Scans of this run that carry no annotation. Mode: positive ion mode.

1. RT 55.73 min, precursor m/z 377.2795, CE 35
mz,intensity
245.277,2
290.240,2
330.344,6
359.252,100
360.291,9

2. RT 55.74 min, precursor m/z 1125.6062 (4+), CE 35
mz,intensity
997.177,23
997.787,15
1021.761,36
1036.201,8
1042.959,35
1049.860,73
1073.754,9
1078.179,55
1095.448,23
1099.960,27
1258.354,10
1291.200,36
1291.961,14
1328.848,6
1329.541,100
1399.572,52
1400.419,8
1437.033,16
1437.776,8
1894.264,10
1970.915,6
1974.509,15

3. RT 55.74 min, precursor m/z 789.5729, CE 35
mz,intensity
351.377,13
395.088,13
485.725,3
570.319,4
601.086,9
604.208,100
604.968,15
676.399,4
684.331,11
714.569,21
716.475,2
743.075,2
761.170,7
770.996,15
772.003,8

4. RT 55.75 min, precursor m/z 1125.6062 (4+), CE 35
mz,intensity
997.023,24
1021.296,39
1042.501,34
1049.377,43
1073.501,20
1077.746,56
1095.068,18
1099.559,38
1257.938,13
1290.880,49
1328.967,84
1393.791,12
1398.981,64
1849.300,10
1908.082,14
1948.410,52
1954.522,33
1966.701,31
1971.580,25
1975.738,100
1976.433,14
1988.797,12

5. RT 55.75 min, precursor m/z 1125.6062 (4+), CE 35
mz,intensity
997.499,26
998.152,8
1003.288,5
1021.981,41
1036.492,10
1043.123,34
1050.220,83
1073.771,14
1078.479,71
1095.670,29
1100.196,35
1258.476,9
1259.196,5
1291.764,59
1292.582,6
1329.256,27
1329.963,100
1399.308,23
1400.019,43
1400.928,6
1437.434,21
1919.209,8

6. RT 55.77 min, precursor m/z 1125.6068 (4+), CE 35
mz,intensity
997.599,42
1021.568,45
1022.257,13
1036.069,12
1042.743,23
1043.442,14
1050.052,97
1073.511,9
1078.101,82
1078.800,20
1095.249,23
1096.074,10
1099.936,46
1291.243,53
1291.854,28
1329.237,100
1329.974,49
1399.206,54
1400.070,36
1437.157,24
1941.965,30
1992.267,66

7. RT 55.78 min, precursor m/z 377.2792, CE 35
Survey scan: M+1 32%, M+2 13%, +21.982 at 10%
mz,intensity
245.210,4
290.239,3
330.240,7
342.333,4
359.320,100
360.410,8

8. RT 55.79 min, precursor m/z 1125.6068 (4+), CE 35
mz,intensity
997.627,31
1021.890,41
1036.329,13
1043.047,38
1050.099,71
1071.488,6
1074.193,13
1078.387,66
1095.584,26
1100.074,25
1225.481,5
1258.566,7
1291.318,32
1292.055,32
1329.143,17
1329.793,100
1393.827,5
1399.124,9
1399.754,60
1437.251,17
1438.061,7
1893.611,9

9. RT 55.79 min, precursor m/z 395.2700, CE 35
mz,intensity
359.327,21
377.309,100

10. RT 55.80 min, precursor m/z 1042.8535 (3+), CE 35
mz,intensity
1005.082,100
1031.095,17
1137.880,23
1244.017,37
1807.629,37
1882.981,23
1896.476,34
1897.106,33
1903.571,17
1913.715,79
1919.623,18
1935.171,28
1940.045,80
1947.772,30
1956.055,67
1957.141,50
1966.078,18
1976.407,17
1982.439,55
1985.606,23
1990.806,65
1999.475,19

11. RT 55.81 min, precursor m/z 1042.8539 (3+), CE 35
mz,intensity
640.523,30
852.378,26
992.835,29
999.112,41
1005.275,37
1021.683,31
1102.684,29
1129.242,30
1137.985,26
1138.593,79
1235.358,34
1244.139,100
1244.869,35
1345.147,48
1497.990,27
1901.142,84
1912.171,47
1937.226,28
1967.682,92
1979.777,38
1981.751,28
1994.229,69

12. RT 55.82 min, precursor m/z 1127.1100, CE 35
mz,intensity
888.685,5
968.808,7
969.489,5
993.710,5
997.353,31
998.070,20
1003.100,8
1014.935,6
1021.362,6
1021.986,71
1035.974,12
1036.910,6
1042.823,33
1043.436,45
1050.000,93
1050.714,24
1071.273,7
1074.149,24
1078.417,100
1095.743,51
1100.183,61
1100.916,7

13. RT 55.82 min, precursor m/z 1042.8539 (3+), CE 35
mz,intensity
852.522,7
999.736,10
1006.057,11
1025.747,9
1138.462,19
1244.733,33
1346.094,12
1849.854,12
1884.407,8
1912.123,15
1928.209,8
1933.025,9
1934.119,11
1947.451,10
1961.668,7
1967.741,8
1980.867,19
1986.871,7
1990.211,100
1994.227,11
1995.663,10
1997.604,8

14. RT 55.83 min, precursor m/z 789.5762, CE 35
mz,intensity
498.268,45
507.289,18
520.048,31
605.574,59
635.315,12
640.877,28
654.945,10
663.510,16
732.159,22
740.218,74
743.804,21
754.150,10
763.394,100
771.402,17
773.310,28
782.061,57

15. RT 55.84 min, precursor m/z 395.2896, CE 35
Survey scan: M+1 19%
mz,intensity
359.319,22
377.298,100

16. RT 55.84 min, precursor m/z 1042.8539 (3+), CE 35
mz,intensity
991.141,4
1138.168,3
1244.000,7
1336.210,4
1345.181,5
1940.076,5
1950.211,48
1955.324,3
1960.829,6
1963.444,11
1964.525,6
1967.050,3
1968.689,32
1971.842,10
1976.504,24
1978.162,7
1988.172,13
1991.906,27
1994.634,46
1995.603,100
1998.126,10
1999.261,6

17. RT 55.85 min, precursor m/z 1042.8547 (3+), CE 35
mz,intensity
993.368,14
999.125,38
1005.222,12
1025.181,13
1030.971,14
1102.559,15
1138.251,12
1244.045,21
1244.724,12
1345.382,18
1869.479,10
1932.268,10
1951.093,36
1954.554,34
1971.586,100
1973.475,45
1978.767,71
1980.019,13
1981.551,15
1983.432,12
1991.984,66
1999.814,25

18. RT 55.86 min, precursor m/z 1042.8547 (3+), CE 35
mz,intensity
852.924,15
961.872,18
996.365,17
999.438,50
1005.743,15
1093.810,17
1102.382,17
1103.448,17
1178.696,14
1244.031,18
1244.835,60
1498.683,25
1508.221,22
1921.324,25
1929.859,57
1955.261,13
1958.365,100
1961.419,22
1964.819,43
1981.167,26
1994.311,69
1998.048,40

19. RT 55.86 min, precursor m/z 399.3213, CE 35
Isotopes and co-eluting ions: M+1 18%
mz,intensity
363.307,9
381.336,100

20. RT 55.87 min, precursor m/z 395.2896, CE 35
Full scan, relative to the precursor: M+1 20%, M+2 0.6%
mz,intensity
359.303,20
377.334,100

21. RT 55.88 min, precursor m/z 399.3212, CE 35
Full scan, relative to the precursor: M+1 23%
mz,intensity
363.358,9
381.339,100

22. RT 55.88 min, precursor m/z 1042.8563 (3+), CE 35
mz,intensity
960.837,7
1005.285,10
1025.229,7
1031.062,8
1102.598,10
1138.317,15
1244.217,26
1301.075,7
1345.476,17
1351.174,8
1497.778,8
1919.591,30
1925.356,7
1950.502,11
1964.285,93
1975.503,77
1976.245,21
1982.354,100
1983.785,11
1986.297,12
1991.536,28
1999.072,14

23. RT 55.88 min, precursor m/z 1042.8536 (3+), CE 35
mz,intensity
834.469,9
1138.029,14
1244.136,12
1329.625,12
1345.074,14
1418.617,12
1498.243,9
1882.138,100
1906.870,14
1932.979,37
1944.201,56
1945.025,8
1947.584,28
1948.393,17
1962.739,10
1963.681,12
1967.540,14
1969.059,13
1971.292,11
1977.862,15
1995.929,16
1998.503,37

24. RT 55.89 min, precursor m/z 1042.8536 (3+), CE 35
mz,intensity
640.635,12
852.430,15
853.516,9
999.505,30
1005.613,14
1027.894,11
1031.367,11
1103.231,21
1138.377,27
1235.458,9
1244.449,44
1336.766,9
1345.665,9
1419.525,11
1636.681,10
1957.179,13
1968.230,10
1978.939,100
1986.699,10
1987.351,23
1994.221,29
1998.121,9

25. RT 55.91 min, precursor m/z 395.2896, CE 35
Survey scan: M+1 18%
mz,intensity
359.298,18
377.339,100

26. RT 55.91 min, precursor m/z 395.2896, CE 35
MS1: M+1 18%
mz,intensity
360.260,18
378.258,100

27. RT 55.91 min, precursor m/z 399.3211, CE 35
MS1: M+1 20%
mz,intensity
364.384,8
382.322,100

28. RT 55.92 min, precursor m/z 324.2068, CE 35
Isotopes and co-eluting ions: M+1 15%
mz,intensity
212.051,2
268.177,100

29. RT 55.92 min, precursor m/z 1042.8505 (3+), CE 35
mz,intensity
1019.273,19
1804.851,24
1866.891,16
1904.966,20
1907.742,22
1916.224,100
1920.962,17
1929.604,70
1949.154,18
1963.766,33
1964.769,26
1974.192,16
1978.679,45
1981.733,83
1985.141,27
1987.772,26
1989.144,63
1989.838,32
1992.065,44
1994.549,21
1997.303,19
1999.194,53

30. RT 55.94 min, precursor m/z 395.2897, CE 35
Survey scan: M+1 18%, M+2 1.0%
mz,intensity
360.348,19
377.345,14
378.304,100

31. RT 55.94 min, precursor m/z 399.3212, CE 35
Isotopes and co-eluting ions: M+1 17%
mz,intensity
364.427,10
382.442,100

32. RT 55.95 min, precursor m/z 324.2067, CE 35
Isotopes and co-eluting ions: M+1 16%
mz,intensity
212.172,3
268.225,100

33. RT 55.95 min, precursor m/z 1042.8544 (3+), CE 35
mz,intensity
1021.315,5
1805.591,10
1829.598,5
1891.619,6
1905.679,7
1912.230,23
1920.134,16
1932.318,19
1940.502,8
1956.318,7
1959.345,6
1961.937,17
1965.568,6
1967.880,100
1971.620,17
1975.578,8
1979.757,16
1984.886,20
1991.040,24
1991.714,7
1993.580,19
1995.932,7

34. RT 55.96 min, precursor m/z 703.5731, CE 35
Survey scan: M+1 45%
mz,intensity
330.670,12
381.078,18
423.405,17
470.170,11
524.315,28
526.878,14
540.285,11
541.065,22
618.265,57
647.450,43
650.587,35
663.129,8
668.515,26
670.618,14
671.963,27
676.692,18
683.543,43
685.354,41
686.286,72
686.945,15
693.491,100
700.442,16

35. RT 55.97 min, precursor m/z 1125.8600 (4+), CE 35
mz,intensity
997.143,43
1021.296,24
1042.547,35
1049.455,62
1077.820,58
1094.978,19
1099.683,28
1257.990,12
1290.692,19
1291.400,35
1328.949,100
1329.639,19
1399.079,57
1436.846,33
1824.818,11
1950.539,34
1959.678,12
1963.113,26
1980.286,17
1989.930,31
1992.740,19
1994.423,23

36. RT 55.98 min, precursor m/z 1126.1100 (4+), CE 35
mz,intensity
888.138,4
997.144,24
1003.051,5
1021.421,29
1035.898,10
1042.592,27
1049.715,57
1073.601,10
1077.904,55
1095.147,18
1099.647,19
1257.981,9
1291.160,46
1329.161,100
1399.149,44
1436.824,25
1918.916,6
1938.053,7
1965.523,5
1975.470,8
1976.737,9
1984.989,9

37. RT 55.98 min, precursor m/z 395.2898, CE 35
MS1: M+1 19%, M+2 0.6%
mz,intensity
348.273,2
349.309,3
359.340,10
360.338,21
377.343,53
378.270,100
379.287,2

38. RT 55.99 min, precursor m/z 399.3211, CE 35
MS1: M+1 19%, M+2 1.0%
mz,intensity
364.340,8
382.283,100

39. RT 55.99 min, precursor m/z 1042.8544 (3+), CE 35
mz,intensity
792.726,9
1800.602,10
1849.913,12
1866.912,8
1888.031,73
1919.220,100
1931.495,9
1940.146,27
1941.702,35
1947.990,10
1955.251,9
1959.735,8
1963.388,46
1970.017,82
1971.353,30
1973.310,10
1975.594,40
1981.086,49
1990.405,8
1994.797,22
1995.643,9
1998.922,14

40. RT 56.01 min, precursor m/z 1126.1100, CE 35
mz,intensity
516.349,5
944.527,3
947.464,4
968.667,3
997.145,46
1003.020,5
1014.585,5
1021.467,72
1022.508,10
1030.462,3
1035.769,7
1036.402,5
1042.634,48
1043.487,6
1049.646,100
1052.861,3
1066.789,4
1073.500,29
1077.889,100
1095.186,40
1099.738,53
1105.712,3

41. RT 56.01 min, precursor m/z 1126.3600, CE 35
mz,intensity
887.979,8
888.961,5
996.766,14
997.383,45
1003.067,10
1010.426,5
1021.456,65
1022.641,6
1027.211,4
1031.062,4
1036.235,8
1038.100,5
1042.785,62
1045.522,7
1049.715,93
1070.742,4
1073.766,33
1078.047,100
1092.532,6
1095.266,37
1099.880,61
1112.816,4

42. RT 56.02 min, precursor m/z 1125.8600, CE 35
mz,intensity
766.020,4
864.962,4
947.525,5
968.628,10
992.933,4
997.068,58
999.793,4
1003.008,6
1021.419,59
1035.945,17
1038.389,4
1042.563,67
1045.087,10
1049.459,69
1070.879,6
1073.494,37
1077.916,100
1088.379,4
1090.973,4
1095.110,41
1099.641,59
1104.245,4

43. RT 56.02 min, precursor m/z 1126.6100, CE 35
mz,intensity
888.016,8
919.087,5
943.878,6
968.631,12
997.346,78
1014.703,6
1021.581,100
1022.482,6
1030.727,5
1036.186,13
1042.822,76
1045.669,5
1049.661,90
1050.326,48
1073.630,16
1074.290,10
1077.860,94
1078.507,47
1094.714,7
1095.458,45
1099.781,77
1100.541,14

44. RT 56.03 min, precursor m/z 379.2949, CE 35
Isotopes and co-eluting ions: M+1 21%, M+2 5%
mz,intensity
245.270,3
255.201,3
273.205,2
290.227,7
326.353,3
343.410,6
344.325,23
361.291,100
362.314,58

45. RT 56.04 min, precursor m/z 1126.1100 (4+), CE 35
mz,intensity
997.141,39
1021.445,32
1035.942,8
1038.397,5
1042.686,34
1049.575,67
1073.588,8
1077.909,51
1095.077,22
1099.677,26
1179.233,4
1291.139,38
1329.031,100
1330.241,5
1399.187,58
1436.939,24
1896.538,11
1926.877,8
1961.090,25
1982.200,8
1991.256,5
1994.503,10

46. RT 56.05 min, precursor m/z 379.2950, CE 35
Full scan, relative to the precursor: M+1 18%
mz,intensity
245.209,5
255.208,4
273.273,3
290.318,4
326.376,3
343.260,5
344.427,21
361.338,100
362.330,56

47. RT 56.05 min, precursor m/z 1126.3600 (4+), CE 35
mz,intensity
888.244,7
997.166,26
1021.528,42
1042.736,29
1045.480,6
1049.703,56
1074.036,6
1077.475,7
1078.077,39
1095.451,16
1099.763,26
1258.067,6
1291.181,32
1291.832,10
1328.729,13
1329.385,100
1399.088,28
1399.796,12
1436.951,18
1972.934,9
1976.864,19
1984.946,6

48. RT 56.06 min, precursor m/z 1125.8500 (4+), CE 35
mz,intensity
997.010,32
1021.253,34
1042.683,24
1049.590,61
1077.795,37
1094.893,11
1099.525,37
1291.089,49
1328.971,92
1399.225,51
1436.706,15
1835.688,12
1858.866,24
1889.903,18
1944.198,27
1948.572,100
1967.758,57
1976.213,16
1982.932,14
1985.275,18
1993.976,23
1995.949,47

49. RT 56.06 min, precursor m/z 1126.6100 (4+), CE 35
mz,intensity
996.883,16
997.518,19
1021.608,54
1035.995,10
1042.819,37
1049.775,79
1073.683,13
1077.605,7
1078.238,52
1095.516,20
1099.824,31
1258.043,8
1291.275,56
1328.706,11
1329.443,100
1398.767,5
1399.568,72
1436.963,15
1936.667,40
1966.401,12
1982.063,6
1995.065,35

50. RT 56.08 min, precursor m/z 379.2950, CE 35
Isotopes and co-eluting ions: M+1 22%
mz,intensity
245.136,4
255.253,4
290.165,7
326.312,2
344.322,26
361.312,100
362.324,65

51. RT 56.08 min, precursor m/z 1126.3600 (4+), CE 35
mz,intensity
888.327,5
997.140,18
1021.433,31
1038.433,4
1042.844,17
1049.724,50
1070.904,4
1073.674,13
1078.112,26
1095.173,12
1099.594,11
1225.612,4
1291.226,29
1329.264,72
1393.331,5
1399.205,44
1436.592,11
1437.324,16
1944.844,4
1958.341,8
1985.367,5
1999.273,100

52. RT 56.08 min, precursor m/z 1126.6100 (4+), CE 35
mz,intensity
997.150,18
997.770,11
1021.509,49
1036.481,7
1042.628,26
1043.270,14
1049.772,78
1073.537,9
1074.198,8
1078.084,71
1095.341,28
1099.886,39
1290.992,27
1291.634,36
1328.752,9
1329.420,100
1399.435,76
1436.857,19
1437.598,7
1821.667,6
1882.239,6
1923.765,27

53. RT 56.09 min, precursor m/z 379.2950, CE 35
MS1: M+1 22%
mz,intensity
245.083,3
246.260,2
255.194,3
273.147,4
274.202,3
290.223,3
291.307,3
327.368,3
344.330,17
345.350,13
361.311,51
362.292,100
363.398,34

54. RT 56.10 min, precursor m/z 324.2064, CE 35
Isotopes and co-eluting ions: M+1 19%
mz,intensity
212.116,3
268.165,100

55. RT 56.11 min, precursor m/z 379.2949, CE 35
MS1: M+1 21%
mz,intensity
228.057,3
273.275,3
291.273,5
344.330,14
361.306,29
362.347,100
363.351,52

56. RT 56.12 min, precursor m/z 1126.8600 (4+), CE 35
mz,intensity
997.613,25
1021.655,44
1042.849,26
1043.535,13
1049.806,78
1050.494,31
1073.476,17
1078.204,84
1095.298,16
1096.084,11
1100.108,54
1291.266,81
1292.224,20
1329.071,34
1329.685,100
1330.492,22
1399.484,48
1400.279,20
1437.505,36
1876.749,11
1974.177,63
1997.512,12

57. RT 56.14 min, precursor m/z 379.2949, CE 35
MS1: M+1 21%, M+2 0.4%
mz,intensity
245.161,3
255.172,3
263.136,3
290.236,6
291.263,3
344.354,21
345.400,16
361.312,71
362.324,100
363.369,35

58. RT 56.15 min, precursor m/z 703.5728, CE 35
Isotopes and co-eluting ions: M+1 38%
mz,intensity
244.995,6
421.334,4
457.342,8
502.550,4
521.548,12
561.375,7
572.403,10
588.898,4
590.690,3
605.543,6
607.156,4
627.471,6
631.497,8
659.628,16
667.574,16
673.199,4
675.524,8
685.388,100
687.920,22
689.172,10
691.110,12
695.479,6

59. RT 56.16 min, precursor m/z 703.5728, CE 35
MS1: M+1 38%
mz,intensity
381.361,26
396.196,15
409.359,9
445.274,16
458.037,23
522.487,9
585.049,11
626.130,18
639.609,11
649.221,25
658.827,8
668.166,5
672.392,67
680.546,22
685.695,10
686.527,100
687.240,13

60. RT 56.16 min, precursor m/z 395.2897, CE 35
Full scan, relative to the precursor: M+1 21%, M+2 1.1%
mz,intensity
309.245,2
333.247,2
344.412,3
350.385,3
361.314,24
362.423,11
379.318,100
380.412,8

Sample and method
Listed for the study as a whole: food metagenome, blank sample
Acquired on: LTQ-FT (Thermo Fisher Scientific)
This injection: organism: food metagenome; food: Bread
Data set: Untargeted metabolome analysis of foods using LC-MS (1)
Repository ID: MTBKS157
